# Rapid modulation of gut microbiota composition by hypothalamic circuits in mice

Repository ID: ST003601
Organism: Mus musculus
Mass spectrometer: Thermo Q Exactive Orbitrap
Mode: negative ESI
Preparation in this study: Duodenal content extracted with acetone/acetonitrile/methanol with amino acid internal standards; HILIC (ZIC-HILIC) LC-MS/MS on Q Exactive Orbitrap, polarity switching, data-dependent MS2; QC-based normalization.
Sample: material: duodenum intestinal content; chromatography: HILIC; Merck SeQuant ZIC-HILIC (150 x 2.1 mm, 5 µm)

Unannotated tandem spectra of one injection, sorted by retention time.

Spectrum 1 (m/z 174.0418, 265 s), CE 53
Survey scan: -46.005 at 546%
MZ & rel_int \\
74.3195 & 58 \\
91.9924 & 100 \\
98.5497 & 54 \\
103.0067 & 57 \\
137.4003 & 51 \\
140.3313 & 55 \\
168.0636 & 58 \\

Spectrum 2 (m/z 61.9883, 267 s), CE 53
MZ & rel_int \\
61.9885 & 100 \\

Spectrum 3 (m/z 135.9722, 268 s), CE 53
MZ & rel_int \\
65.0146 & 25 \\
93.0298 & 51 \\
117.8475 & 27 \\
135.9726 & 100 \\

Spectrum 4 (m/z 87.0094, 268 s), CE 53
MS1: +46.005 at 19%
MZ & rel_int \\
50.4174 & 74 \\
51.8576 & 79 \\
53.2265 & 80 \\
66.2918 & 99 \\
67.8568 & 100 \\
68.1502 & 90 \\

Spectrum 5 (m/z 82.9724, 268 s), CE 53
MZ & rel_int \\
52.1122 & 83 \\
61.9804 & 100 \\
79.0521 & 97 \\

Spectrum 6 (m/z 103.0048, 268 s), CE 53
MZ & rel_int \\
53.8677 & 78 \\
68.4709 & 80 \\
94.0110 & 88 \\
97.7834 & 100 \\

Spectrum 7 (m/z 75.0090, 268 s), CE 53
MZ & rel_int \\
51.5676 & 37 \\
53.5827 & 38 \\
61.4437 & 45 \\
75.0094 & 100 \\

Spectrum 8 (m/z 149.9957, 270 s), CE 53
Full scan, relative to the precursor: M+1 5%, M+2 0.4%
MZ & rel_int \\
71.0520 & 28 \\
91.9884 & 68 \\
91.9946 & 48 \\
106.0063 & 28 \\
149.9965 & 100 \\

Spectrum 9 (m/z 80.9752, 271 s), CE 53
MZ & rel_int \\
50.8252 & 92 \\
59.0568 & 100 \\

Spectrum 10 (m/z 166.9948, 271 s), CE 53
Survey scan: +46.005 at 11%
MZ & rel_int \\
53.9412 & 22 \\
65.9264 & 27 \\
68.9960 & 100 \\
104.0888 & 28 \\
147.1333 & 28 \\

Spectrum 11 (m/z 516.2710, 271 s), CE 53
MZ & rel_int \\
65.0835 & 9 \\
79.9582 & 33 \\
81.9535 & 62 \\
82.9621 & 9 \\
93.8755 & 10 \\
146.0824 & 10 \\
198.8430 & 11 \\
266.9325 & 11 \\
408.2865 & 46 \\
516.2758 & 100 \\

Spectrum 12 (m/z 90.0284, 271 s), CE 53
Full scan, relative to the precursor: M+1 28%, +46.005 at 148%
MZ & rel_int \\
51.7166 & 57 \\
53.6814 & 59 \\
59.6666 & 70 \\
75.7795 & 70 \\
90.0284 & 100 \\

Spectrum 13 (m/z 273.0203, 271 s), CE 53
MZ & rel_int \\
52.9603 & 26 \\
58.2823 & 28 \\
66.4469 & 31 \\
68.9960 & 100 \\
72.3353 & 29 \\
87.2176 & 30 \\
91.9899 & 70 \\
109.5041 & 33 \\
162.2330 & 27 \\
182.4753 & 27 \\

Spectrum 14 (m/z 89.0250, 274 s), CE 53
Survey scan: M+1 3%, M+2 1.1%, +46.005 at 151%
MZ & rel_int \\
50.3085 & 1 \\
57.7314 & 1 \\
59.0145 & 1 \\
66.5344 & 1 \\
71.0141 & 3 \\
89.0253 & 100 \\

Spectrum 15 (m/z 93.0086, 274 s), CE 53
MZ & rel_int \\
63.0198 & 34 \\
65.0147 & 100 \\
93.0106 & 94 \\

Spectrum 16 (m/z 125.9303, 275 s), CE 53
MZ & rel_int \\
65.8955 & 63 \\
83.0024 & 66 \\
91.9903 & 100 \\
125.9308 & 95 \\

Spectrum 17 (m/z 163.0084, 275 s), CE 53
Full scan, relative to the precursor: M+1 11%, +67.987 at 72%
MZ & rel_int \\
53.0962 & 34 \\
68.9002 & 37 \\
71.5295 & 35 \\
80.9657 & 100 \\
91.9912 & 48 \\
124.8095 & 38 \\
148.2219 & 38 \\

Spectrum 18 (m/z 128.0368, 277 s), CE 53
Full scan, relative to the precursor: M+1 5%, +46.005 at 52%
MZ & rel_int \\
60.1275 & 17 \\
91.9916 & 98 \\
128.0368 & 100 \\

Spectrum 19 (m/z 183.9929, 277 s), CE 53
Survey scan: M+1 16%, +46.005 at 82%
MZ & rel_int \\
68.9960 & 100 \\
69.9994 & 51 \\
91.9913 & 35 \\
104.9668 & 6 \\
112.9876 & 13 \\
113.9904 & 22 \\
127.0866 & 6 \\

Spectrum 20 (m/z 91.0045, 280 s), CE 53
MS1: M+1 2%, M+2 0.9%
MZ & rel_int \\
51.1512 & 79 \\
71.2776 & 100 \\
78.0249 & 87 \\

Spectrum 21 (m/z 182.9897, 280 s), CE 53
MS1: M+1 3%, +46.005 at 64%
MZ & rel_int \\
68.9959 & 100 \\
112.9873 & 24 \\

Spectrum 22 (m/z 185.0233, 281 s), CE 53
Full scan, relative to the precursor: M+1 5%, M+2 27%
MZ & rel_int \\
68.9961 & 100 \\
70.0176 & 28 \\
91.9878 & 56 \\
91.9934 & 82 \\

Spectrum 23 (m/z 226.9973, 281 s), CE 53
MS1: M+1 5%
MZ & rel_int \\
52.7355 & 11 \\
61.6931 & 17 \\
63.5834 & 13 \\
68.1234 & 14 \\
83.4736 & 15 \\
91.9903 & 100 \\
94.6955 & 14 \\
112.9896 & 33 \\
158.6189 & 16 \\
199.9611 & 19 \\

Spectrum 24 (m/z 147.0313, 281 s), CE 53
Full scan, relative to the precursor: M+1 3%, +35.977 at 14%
MZ & rel_int \\
57.0345 & 38 \\
66.1217 & 33 \\
69.5851 & 30 \\
71.2502 & 31 \\
72.3197 & 31 \\
77.1528 & 30 \\
84.4148 & 34 \\
107.5364 & 35 \\
129.0211 & 100 \\

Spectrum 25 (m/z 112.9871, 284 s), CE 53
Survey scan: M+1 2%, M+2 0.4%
MZ & rel_int \\
68.9959 & 100 \\
112.9872 & 3 \\

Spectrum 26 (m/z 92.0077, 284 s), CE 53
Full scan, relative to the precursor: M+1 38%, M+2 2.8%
MZ & rel_int \\
56.0219 & 93 \\
56.9301 & 88 \\
60.5342 & 100 \\
62.3334 & 94 \\

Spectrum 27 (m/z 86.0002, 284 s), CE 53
MZ & rel_int \\
70.2059 & 5 \\
70.2957 & 6 \\
77.3762 & 5 \\
83.3107 & 6 \\
86.0003 & 100 \\

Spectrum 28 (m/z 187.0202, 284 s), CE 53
MZ & rel_int \\
51.9040 & 7 \\
52.9173 & 7 \\
58.0298 & 100 \\
84.0464 & 8 \\
87.9013 & 10 \\
125.0736 & 36 \\
127.0531 & 20 \\
145.0637 & 13 \\
181.0388 & 9 \\

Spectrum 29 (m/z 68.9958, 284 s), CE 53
MZ & rel_int \\
51.1797 & 100 \\

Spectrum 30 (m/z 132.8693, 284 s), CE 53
MZ & rel_int \\
68.9960 & 100 \\
91.9900 & 18 \\
101.0610 & 9 \\
112.9873 & 17 \\
118.9531 & 8 \\
125.0301 & 8 \\
132.8697 & 98 \\
